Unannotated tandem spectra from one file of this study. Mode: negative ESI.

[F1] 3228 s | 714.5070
{"MZ": [697.3608, 669.8760, 651.4387, 453.3362, 452.2462, 280.3349, 279.2248, 255.1807],
 "RelativeIntensity": [86, 51, 35, 110, 203, 857, 999, 274]}

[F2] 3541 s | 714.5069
{"MZ": [453.4215, 452.3051, 280.3386, 279.2422, 256.3085, 255.2399],
 "RelativeIntensity": [57, 192, 428, 999, 139, 418]}

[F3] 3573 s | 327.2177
{"MZ": [309.2217, 291.2729, 273.2087, 269.2297, 251.2706, 247.2090, 213.1472, 211.1469, 195.1541, 183.1430],
 "RelativeIntensity": [520, 999, 49, 261, 133, 34, 59, 913, 100, 460]}

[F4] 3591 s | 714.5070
{"MZ": [453.3584, 452.2773, 280.3516, 279.2391, 256.3206, 255.2654],
 "RelativeIntensity": [46, 182, 336, 999, 104, 365]}

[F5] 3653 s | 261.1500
{"MZ": [243.1454],
 "RelativeIntensity": [999]}

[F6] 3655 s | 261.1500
{"MZ": [243.1383],
 "RelativeIntensity": [999]}

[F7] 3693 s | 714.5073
{"MZ": [453.2908, 452.3077, 280.2650, 279.2417, 255.2403],
 "RelativeIntensity": [71, 117, 438, 999, 365]}

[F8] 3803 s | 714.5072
{"MZ": [452.3318, 279.2248, 255.2526],
 "RelativeIntensity": [167, 999, 358]}

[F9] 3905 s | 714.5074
{"MZ": [452.3652, 279.2347, 255.3167],
 "RelativeIntensity": [118, 999, 333]}

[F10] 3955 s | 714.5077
{"MZ": [452.3752, 279.2365, 255.2448],
 "RelativeIntensity": [154, 999, 394]}

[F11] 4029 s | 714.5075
{"MZ": [452.3652, 279.2362, 255.2944],
 "RelativeIntensity": [138, 999, 327]}

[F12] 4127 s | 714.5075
{"MZ": [452.3215, 279.2399, 255.2012],
 "RelativeIntensity": [180, 999, 373]}

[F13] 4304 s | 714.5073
{"MZ": [453.4346, 452.2581, 280.2470, 279.2417, 256.2390, 255.2306],
 "RelativeIntensity": [52, 177, 289, 999, 86, 399]}

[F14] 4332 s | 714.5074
{"MZ": [453.3561, 452.3056, 279.2335, 256.3231, 255.2924],
 "RelativeIntensity": [72, 151, 999, 87, 386]}

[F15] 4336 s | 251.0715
{"MZ": [223.0070, 222.0858, 209.0651, 208.0628, 207.0047],
 "RelativeIntensity": [594, 370, 615, 720, 999]}

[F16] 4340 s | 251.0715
{"MZ": [233.1193, 222.9726, 222.1008, 208.9296, 208.0064, 207.0934, 194.9859, 148.9453],
 "RelativeIntensity": [230, 969, 441, 173, 481, 999, 273, 131]}

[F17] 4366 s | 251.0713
{"MZ": [222.9007, 221.9340, 208.8804, 208.0343, 207.1564, 194.0843],
 "RelativeIntensity": [999, 648, 212, 535, 371, 139]}

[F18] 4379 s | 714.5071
{"MZ": [452.3123, 279.2280, 255.3041],
 "RelativeIntensity": [161, 999, 300]}

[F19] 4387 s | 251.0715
{"MZ": [251.0714, 233.1444, 224.0469, 223.1734, 222.2580, 208.0849, 207.0108, 206.1771, 149.0462],
 "RelativeIntensity": [999, 8, 9, 23, 18, 21, 32, 7, 7]}

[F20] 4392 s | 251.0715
{"MZ": [236.1304, 224.2331, 223.1093, 222.0824, 208.9252, 207.9712, 207.1093, 149.1077],
 "RelativeIntensity": [156, 363, 597, 266, 301, 999, 964, 301]}

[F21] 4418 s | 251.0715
{"MZ": [251.0692, 223.2295, 222.2596, 208.0044, 207.1000, 206.0865, 178.9667],
 "RelativeIntensity": [999, 17, 11, 29, 53, 6, 9]}

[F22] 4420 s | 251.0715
{"MZ": [223.1950, 222.1762, 208.1125, 207.0717, 206.1129, 148.9543],
 "RelativeIntensity": [999, 353, 529, 979, 241, 185]}

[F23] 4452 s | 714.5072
{"MZ": [453.3991, 452.2454, 280.2142, 279.2349, 256.2799, 255.2184],
 "RelativeIntensity": [44, 164, 286, 999, 90, 424]}

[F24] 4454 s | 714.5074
{"MZ": [453.4197, 452.3063, 280.2379, 279.2343, 256.2945, 255.2146],
 "RelativeIntensity": [54, 145, 333, 999, 101, 436]}

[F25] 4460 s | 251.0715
{"MZ": [233.1075, 223.1245, 222.1480, 209.0929, 208.1470, 207.2035, 148.8490],
 "RelativeIntensity": [141, 999, 371, 414, 337, 500, 109]}

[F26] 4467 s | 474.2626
{"MZ": [277.2180],
 "RelativeIntensity": [999]}

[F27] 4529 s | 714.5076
{"MZ": [452.2687, 279.2400, 255.2031],
 "RelativeIntensity": [158, 999, 361]}

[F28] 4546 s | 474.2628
{"MZ": [277.2330],
 "RelativeIntensity": [999]}

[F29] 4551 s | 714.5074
{"MZ": [453.4014, 452.3095, 280.3129, 279.2378, 256.2623, 255.2184],
 "RelativeIntensity": [44, 175, 289, 999, 79, 375]}

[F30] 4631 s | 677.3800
{"MZ": [415.2301, 397.1628, 305.2013, 287.1857, 235.0913],
 "RelativeIntensity": [274, 999, 37, 42, 55]}

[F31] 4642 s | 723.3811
{"MZ": [677.2502, 397.1998],
 "RelativeIntensity": [999, 130]}

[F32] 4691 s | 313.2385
{"MZ": [295.3137, 277.2172, 201.0428, 171.0462],
 "RelativeIntensity": [612, 373, 999, 275]}

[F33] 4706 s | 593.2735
{"MZ": [333.1692, 315.1690, 277.3033, 240.9755, 223.0630],
 "RelativeIntensity": [47, 999, 261, 516, 226]}

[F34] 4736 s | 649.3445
{"MZ": [603.1571, 341.1420, 323.2482],
 "RelativeIntensity": [999, 497, 94]}

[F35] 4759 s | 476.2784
{"MZ": [279.2405],
 "RelativeIntensity": [999]}

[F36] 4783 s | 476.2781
{"MZ": [279.2354],
 "RelativeIntensity": [999]}

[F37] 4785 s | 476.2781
{"MZ": [279.2407],
 "RelativeIntensity": [999]}

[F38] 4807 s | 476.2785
{"MZ": [279.2373],
 "RelativeIntensity": [999]}

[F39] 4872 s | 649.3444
{"MZ": [603.1996],
 "RelativeIntensity": [999]}

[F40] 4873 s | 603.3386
{"MZ": [341.2143, 323.1845, 321.1797, 293.2482, 279.3402],
 "RelativeIntensity": [999, 245, 43, 36, 419]}

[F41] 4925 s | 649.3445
{"MZ": [603.1881, 341.2333],
 "RelativeIntensity": [999, 38]}

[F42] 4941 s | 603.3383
{"MZ": [341.1633, 323.1944, 321.1473, 293.3036],
 "RelativeIntensity": [999, 283, 57, 45]}

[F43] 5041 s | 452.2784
{"MZ": [255.2192],
 "RelativeIntensity": [999]}

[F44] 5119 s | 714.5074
{"MZ": [453.3774, 452.2960, 280.2792, 279.2385, 256.2767, 255.2711],
 "RelativeIntensity": [41, 150, 267, 999, 83, 342]}

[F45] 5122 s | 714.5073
{"MZ": [453.2864, 452.3192, 280.3267, 279.2383, 256.2543, 255.2165],
 "RelativeIntensity": [42, 163, 267, 999, 98, 372]}

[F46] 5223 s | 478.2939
{"MZ": [281.2663],
 "RelativeIntensity": [999]}

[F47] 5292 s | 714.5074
{"MZ": [453.3429, 452.3522, 280.2520, 279.2374, 256.3205, 255.2371],
 "RelativeIntensity": [66, 181, 362, 999, 111, 455]}

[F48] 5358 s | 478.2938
{"MZ": [281.2748],
 "RelativeIntensity": [999]}

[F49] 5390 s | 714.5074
{"MZ": [452.3660, 279.2300, 255.2984],
 "RelativeIntensity": [166, 999, 322]}

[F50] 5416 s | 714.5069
{"MZ": [452.3052, 279.2321, 255.3081],
 "RelativeIntensity": [144, 999, 347]}

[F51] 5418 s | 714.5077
{"MZ": [452.3698, 279.2396, 255.2802],
 "RelativeIntensity": [155, 999, 350]}

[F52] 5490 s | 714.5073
{"MZ": [452.2902, 279.2249, 255.2747],
 "RelativeIntensity": [167, 999, 367]}

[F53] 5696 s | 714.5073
{"MZ": [453.3503, 452.3142, 280.3429, 279.2424, 256.3114, 255.2389],
 "RelativeIntensity": [76, 142, 409, 999, 96, 378]}

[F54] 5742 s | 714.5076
{"MZ": [452.2997, 279.2303, 255.2050],
 "RelativeIntensity": [138, 999, 417]}

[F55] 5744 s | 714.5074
{"MZ": [452.2789, 279.2410, 255.3142],
 "RelativeIntensity": [135, 999, 368]}

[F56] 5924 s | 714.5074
{"MZ": [453.2715, 452.2816, 280.3199, 279.2280, 256.2981, 255.2505],
 "RelativeIntensity": [55, 186, 378, 999, 116, 412]}

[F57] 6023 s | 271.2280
{"MZ": [253.2861, 225.2276],
 "RelativeIntensity": [36, 999]}

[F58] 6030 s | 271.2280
{"MZ": [253.2602, 225.2186],
 "RelativeIntensity": [36, 999]}

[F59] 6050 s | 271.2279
{"MZ": [225.2245],
 "RelativeIntensity": [999]}

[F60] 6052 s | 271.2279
{"MZ": [253.2955, 225.2168],
 "RelativeIntensity": [33, 999]}

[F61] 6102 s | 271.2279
{"MZ": [253.2472, 225.2231],
 "RelativeIntensity": [44, 999]}

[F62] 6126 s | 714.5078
{"MZ": [452.4133, 279.2376, 255.2543],
 "RelativeIntensity": [175, 999, 357]}

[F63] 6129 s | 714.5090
{"MZ": [452.4498, 279.2343, 255.2923],
 "RelativeIntensity": [147, 999, 348]}

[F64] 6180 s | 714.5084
{"MZ": [668.5811, 458.9889, 452.3736, 434.4939, 279.2409, 255.3115],
 "RelativeIntensity": [76, 34, 131, 41, 999, 337]}

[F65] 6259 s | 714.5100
{"MZ": [683.6079, 669.0469, 668.2147, 477.3790, 458.3347, 452.3469, 281.3162, 280.3116, 279.2245, 255.2972],
 "RelativeIntensity": [36, 35, 61, 37, 38, 147, 66, 33, 999, 334]}

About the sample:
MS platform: LTQ-FT
